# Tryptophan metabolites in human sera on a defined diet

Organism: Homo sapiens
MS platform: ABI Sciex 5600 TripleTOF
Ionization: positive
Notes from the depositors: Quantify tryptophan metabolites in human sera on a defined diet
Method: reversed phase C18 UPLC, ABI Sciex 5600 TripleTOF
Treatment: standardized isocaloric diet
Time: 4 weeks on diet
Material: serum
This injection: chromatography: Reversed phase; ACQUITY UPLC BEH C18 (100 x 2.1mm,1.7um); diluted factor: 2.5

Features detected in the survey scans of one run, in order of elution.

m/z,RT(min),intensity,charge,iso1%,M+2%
225.135,10.01,3.5e3,-,-,-
185.137,10.01,2.7e3,1,14,-
125.108,10.01,1.2e3,-,-,-
340.216,10.04,2.4e3,-,-,-
353.325,10.16,1.5e3,1,29,-
393.324,10.16,1.2e3,-,-,-
383.339,10.24,2.2e3,1,26,-
319.240,10.24,1.9e3,-,-,-
172.151,10.24,1.2e3,-,-,-
367.265,10.24,1.2e3,-,-,-
237.137,10.39,4.3e3,-,-,-
315.172,10.39,3.3e3,1,17,-
277.074,10.43,4.8e4,-,-,-
214.204,10.43,4.3e4,1,13,1
236.189,10.43,3.9e4,1,12,-
197.175,10.43,9.8e3,1,13,-
383.339,10.43,5.9e3,-,-,-
179.162,10.43,4.3e3,1,14,-
254.202,10.43,2.6e3,-,-,-
161.149,10.43,2.4e3,1,14,-
226.206,10.50,4.1e4,-,-,-
266.204,10.50,1.9e4,-,-,-
252.186,10.50,1.2e3,-,-,-
274.307,10.70,1.4e3,-,-,-
361.291,10.73,6.8e3,1,23,-
351.232,10.73,4.1e3,-,-,-
339.305,10.73,3.6e3,1,21,-
427.247,10.73,2.4e3,-,-,-
369.236,10.73,2.2e3,-,-,-
387.249,10.73,1.7e3,-,-,-
342.306,10.77,2.2e3,1,23,-
257.204,10.81,1.6e5,1,22,-
297.202,10.81,1.6e5,1,25,3
275.217,10.81,1.1e5,1,16,2
171.120,10.81,1.1e4,-,-,-
328.137,10.81,1.0e4,-,-,-
320.282,10.81,6.4e3,-,-,-
313.177,10.81,3.9e3,1,17,9
239.191,10.81,3.8e3,-,-,-
125.108,10.81,2.5e3,-,-,-
369.169,10.81,1.4e3,-,-,-
221.179,10.81,1.2e3,-,-,-
407.340,11.00,3.2e3,1,25,-
246.181,11.00,2.9e3,1,17,-
367.342,11.00,2.6e3,-,-,-
341.236,11.00,1.7e3,-,-,-
215.152,11.00,1.4e3,-,-,-
397.356,11.00,1.3e3,-,-,-
257.205,11.08,1.9e4,1,16,-
297.203,11.08,1.4e4,1,16,-
228.221,11.08,2.3e3,-,-,-
328.137,11.08,1.9e3,-,-,-
238.207,11.08,1.4e3,-,-,-
315.219,11.08,1.2e3,-,-,-
381.284,11.12,5.6e3,-,-,-
324.218,11.12,4.6e3,1,19,-
96.969,11.16,2.2e3,-,-,-
283.186,11.16,2.1e3,-,-,-
158.978,11.16,2.0e3,-,-,-
112.966,11.16,1.2e3,-,-,-
130.979,11.16,1.2e3,-,-,-
357.323,11.23,3.7e3,-,-,-
412.337,11.35,1.5e3,-,-,-
466.376,11.39,5.9e3,-,-,-
278.206,11.39,3.6e3,-,-,-
407.340,11.39,3.0e3,1,27,-
367.342,11.39,2.0e3,-,-,-
311.184,11.50,1.6e3,-,-,-
441.266,11.54,2.6e3,1,24,-
401.269,11.54,1.4e3,1,20,-
485.298,11.54,1.2e3,-,-,-
375.308,11.62,2.5e4,1,26,-
353.323,11.62,1.1e4,1,25,-
240.224,11.62,3.4e3,-,-,-
368.326,11.62,1.5e3,-,-,-
158.170,11.65,2.7e3,-,-,-
365.248,11.65,1.3e3,-,-,-
228.221,11.69,1.8e4,1,15,2
250.207,11.69,1.8e4,1,15,-
211.192,11.69,2.8e3,-,-,-
193.179,11.69,2.1e3,1,16,-
310.275,11.69,1.7e3,-,-,-
268.220,11.69,1.5e3,-,-,-
355.252,11.77,4.4e4,1,20,-
315.254,11.77,2.2e4,-,-,-
229.169,11.77,3.5e3,-,-,-
257.204,11.77,1.4e3,1,16,-
292.222,11.81,3.0e3,-,-,-
194.136,11.81,1.9e3,-,-,-
421.355,11.81,1.4e3,1,25,-
270.236,11.81,1.2e3,-,-,-
145.136,11.85,4.3e3,-,-,-
257.100,11.85,3.1e3,1,21,-
411.290,11.85,1.7e3,-,-,-
311.220,11.92,3.3e4,1,22,-
271.221,11.92,2.1e4,-,-,-
395.300,11.92,4.9e3,-,-,-
264.224,11.96,1.3e3,-,-,-
211.156,12.00,1.9e3,-,-,-
255.189,12.00,1.6e3,-,-,-
336.291,12.00,1.4e3,-,-,-
251.155,12.00,1.4e3,-,-,-
277.174,12.00,1.3e3,-,-,-
262.208,12.00,1.2e3,-,-,-
455.283,12.08,3.6e3,1,29,-
338.235,12.08,3.4e3,1,24,-
373.316,12.08,1.7e3,-,-,-
415.283,12.08,1.5e3,-,-,-
411.251,12.15,6.8e3,-,-,-
257.205,12.15,2.2e3,-,-,-
309.168,12.15,1.4e3,-,-,-
149.038,12.23,2.1e3,-,-,-
389.325,12.31,2.1e4,1,25,-
367.341,12.31,8.2e3,1,24,-
68.017,12.31,1.3e3,-,-,-
435.374,12.34,2.3e3,-,-,-
397.269,12.34,1.4e3,1,23,-
395.375,12.34,1.4e3,-,-,-
254.241,12.38,1.1e4,-,-,-
294.239,12.38,7.0e3,-,-,-
350.296,12.38,1.9e3,-,-,-
229.169,12.42,1.6e4,-,-,-
292.222,12.42,5.8e3,-,-,-
425.269,12.42,4.2e3,-,-,-
251.153,12.42,3.9e3,-,-,-
477.353,12.42,3.8e3,-,-,-
334.275,12.42,3.1e3,-,-,-
391.333,12.42,2.5e3,-,-,-
357.269,12.42,2.3e3,-,-,-
437.266,12.42,2.2e3,-,-,-
235.196,12.42,1.7e3,-,-,-
343.828,12.42,1.4e3,-,-,-
226.207,12.42,1.4e3,-,-,-
122.108,12.42,1.3e3,-,-,-
124.975,12.42,1.2e3,-,-,-
367.260,12.42,1.2e3,-,-,-
409.319,12.46,5.3e3,-,-,-
369.270,12.46,3.6e3,-,-,-
385.269,12.46,2.0e3,-,-,-
387.333,12.46,1.9e3,-,-,-
329.272,12.46,1.8e3,-,-,-
253.170,12.46,1.4e3,-,-,-
264.224,12.50,9.5e3,-,-,-
242.239,12.50,9.4e3,1,17,-
342.320,12.50,4.9e3,-,-,-
276.225,12.54,1.2e3,-,-,-
325.236,12.57,4.4e4,1,23,-
285.238,12.57,3.6e4,-,-,-
54.012,12.57,1.9e4,-,-,-
450.377,12.57,1.8e4,-,-,-
469.298,12.57,6.0e3,1,22,-
381.358,12.57,5.7e3,1,22,-
429.300,12.57,4.7e3,1,28,-
404.346,12.57,2.1e3,-,-,-
349.033,12.69,1.3e3,-,-,-
403.343,12.73,7.8e3,-,-,-
358.322,12.73,2.4e3,-,-,-
368.286,12.73,1.3e3,-,-,-
376.306,12.77,1.9e4,-,-,-
378.287,12.77,8.8e3,1,24,-
483.318,12.77,5.7e3,1,25,-
443.320,12.77,4.9e3,1,27,-
311.220,12.77,3.9e3,-,-,-
209.140,12.77,3.7e3,-,-,-
432.365,12.77,2.9e3,-,-,-
338.307,12.77,2.3e3,-,-,-
243.187,12.77,1.7e3,-,-,-
316.322,12.77,1.6e3,-,-,-
229.168,12.77,1.5e3,-,-,-
286.177,12.80,6.8e3,-,-,-
411.286,12.80,2.1e3,-,-,-
268.258,12.84,2.3e3,-,-,-
241.207,12.84,1.2e3,-,-,-
383.287,12.88,6.0e4,-,-,-
463.290,12.88,4.1e4,-,-,-
343.290,12.88,3.1e4,-,-,-
342.320,12.88,9.0e3,2,43,-
385.293,12.88,2.1e3,-,-,-
423.335,12.92,5.1e3,1,38,-
401.350,12.92,4.2e3,1,32,-
461.365,12.92,1.8e3,-,-,-
417.359,12.96,9.0e3,1,25,6
395.375,12.96,5.4e3,1,24,-
366.271,12.96,3.6e3,-,-,-
356.396,12.96,1.8e3,-,-,-
332.372,13.00,2.6e3,-,-,-
387.239,13.03,5.9e4,-,-,-
400.391,13.03,1.9e4,-,-,-
256.256,13.03,1.8e4,1,18,-
278.241,13.03,1.2e4,-,-,-
267.187,13.03,2.6e3,-,-,-
338.308,13.03,2.3e3,-,-,-
298.308,13.03,2.0e3,-,-,-
195.158,13.03,1.8e3,-,-,-
239.227,13.03,1.7e3,-,-,-
316.323,13.03,1.3e3,-,-,-
221.214,13.03,1.2e3,-,-,-
415.262,13.07,1.5e4,-,-,-
437.247,13.07,1.5e4,1,42,-
497.334,13.07,9.4e3,1,33,9
